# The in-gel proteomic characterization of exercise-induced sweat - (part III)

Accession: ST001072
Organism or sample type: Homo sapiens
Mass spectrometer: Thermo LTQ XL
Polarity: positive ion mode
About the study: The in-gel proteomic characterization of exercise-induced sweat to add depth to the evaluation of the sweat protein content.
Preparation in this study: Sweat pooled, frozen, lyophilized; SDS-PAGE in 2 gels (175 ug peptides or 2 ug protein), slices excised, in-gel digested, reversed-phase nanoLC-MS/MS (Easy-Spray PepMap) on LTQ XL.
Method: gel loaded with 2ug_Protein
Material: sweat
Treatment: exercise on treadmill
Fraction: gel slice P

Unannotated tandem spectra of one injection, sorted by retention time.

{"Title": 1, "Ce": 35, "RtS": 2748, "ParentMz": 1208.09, "data": [[871.96, 101], [992.60, 91], [1017.10, 212], [1017.90, 124], [1036.05, 210], [1060.43, 107], [1108.60, 107], [1109.74, 113], [1113.90, 258], [1147.57, 1000], [1149.31, 108], [1155.87, 202], [1169.80, 245], [1177.07, 102], [1182.24, 85], [1188.40, 118], [1190.38, 157], [1191.99, 114]]}

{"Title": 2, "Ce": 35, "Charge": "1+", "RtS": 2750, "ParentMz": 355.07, "data": [[267.09, 1000], [268.94, 18], [284.95, 165], [336.31, 28], [337.06, 66], [339.17, 41]]}

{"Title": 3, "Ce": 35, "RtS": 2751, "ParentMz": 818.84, "data": [[572.30, 43], [586.99, 161], [678.78, 54], [767.43, 45], [769.56, 1000], [770.81, 41], [773.97, 33], [775.30, 80], [781.18, 41], [782.06, 100], [782.91, 67], [783.60, 140], [806.10, 32]]}

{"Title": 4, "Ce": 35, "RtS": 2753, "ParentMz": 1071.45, "data": [[910.11, 145], [926.00, 113], [1000.77, 175], [1017.45, 160], [1021.08, 136], [1036.86, 108], [1039.31, 134], [1047.88, 122], [1049.85, 1000], [1053.76, 146], [1054.70, 276]]}

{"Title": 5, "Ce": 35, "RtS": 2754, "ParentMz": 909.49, "data": [[703.93, 72], [775.33, 258], [782.34, 430], [837.12, 298], [858.15, 87], [863.32, 92], [865.72, 71], [876.77, 106], [879.33, 1000], [891.20, 102], [892.53, 90], [894.65, 134], [895.35, 348]]}

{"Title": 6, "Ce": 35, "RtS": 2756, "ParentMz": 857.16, "data": [[678.86, 83], [682.84, 156], [812.34, 78], [815.28, 62], [817.67, 1000], [823.87, 80], [824.63, 65], [831.31, 221], [834.65, 67], [835.61, 96], [838.29, 193], [839.23, 118]]}

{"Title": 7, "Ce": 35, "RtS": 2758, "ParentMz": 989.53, "data": [[723.13, 216], [901.64, 621], [926.51, 247], [942.91, 357], [949.38, 425], [950.42, 317], [952.96, 651], [954.04, 344], [961.30, 1000], [964.38, 295], [966.20, 256], [972.04, 249], [972.81, 205], [973.47, 277], [974.68, 466], [975.55, 983], [977.70, 220], [978.65, 224]]}

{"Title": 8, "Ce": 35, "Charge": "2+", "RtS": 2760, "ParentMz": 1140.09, "data": [[947.82, 104], [956.32, 105], [1018.15, 136], [1066.29, 131], [1074.55, 158], [1075.40, 232], [1083.91, 235], [1107.38, 100], [1109.73, 207], [1113.78, 166], [1117.63, 175], [1118.49, 155], [1121.89, 202], [1122.95, 1000], [1123.81, 224], [1126.12, 148], [1126.96, 94], [1306.87, 122]]}

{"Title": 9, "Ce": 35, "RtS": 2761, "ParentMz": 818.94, "data": [[572.35, 41], [587.04, 144], [678.65, 63], [703.82, 40], [767.57, 71], [769.55, 1000], [771.24, 39], [773.47, 42], [775.29, 68], [781.55, 75], [782.40, 123], [783.59, 110], [805.85, 40]]}

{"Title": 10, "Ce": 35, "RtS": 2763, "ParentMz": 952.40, "data": [[771.45, 311], [833.29, 225], [838.53, 254], [852.25, 578], [905.42, 197], [910.26, 820], [911.60, 345], [914.01, 777], [915.15, 362], [923.99, 226], [925.24, 233], [926.23, 230], [932.07, 177], [933.60, 464], [934.41, 1000], [937.96, 369]]}

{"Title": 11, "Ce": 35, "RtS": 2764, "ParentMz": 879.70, "data": [[692.32, 349], [722.95, 154], [782.06, 178], [783.11, 275], [823.95, 218], [837.39, 231], [838.33, 347], [840.94, 1000], [846.29, 204], [854.33, 422], [856.73, 366], [857.83, 146], [861.62, 200], [862.61, 154], [866.86, 332]]}

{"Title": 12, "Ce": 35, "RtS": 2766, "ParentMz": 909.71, "data": [[703.95, 92], [775.37, 377], [776.39, 89], [782.12, 237], [782.84, 121], [837.01, 214], [876.83, 108], [878.84, 85], [879.46, 1000], [894.58, 116], [895.38, 493]]}
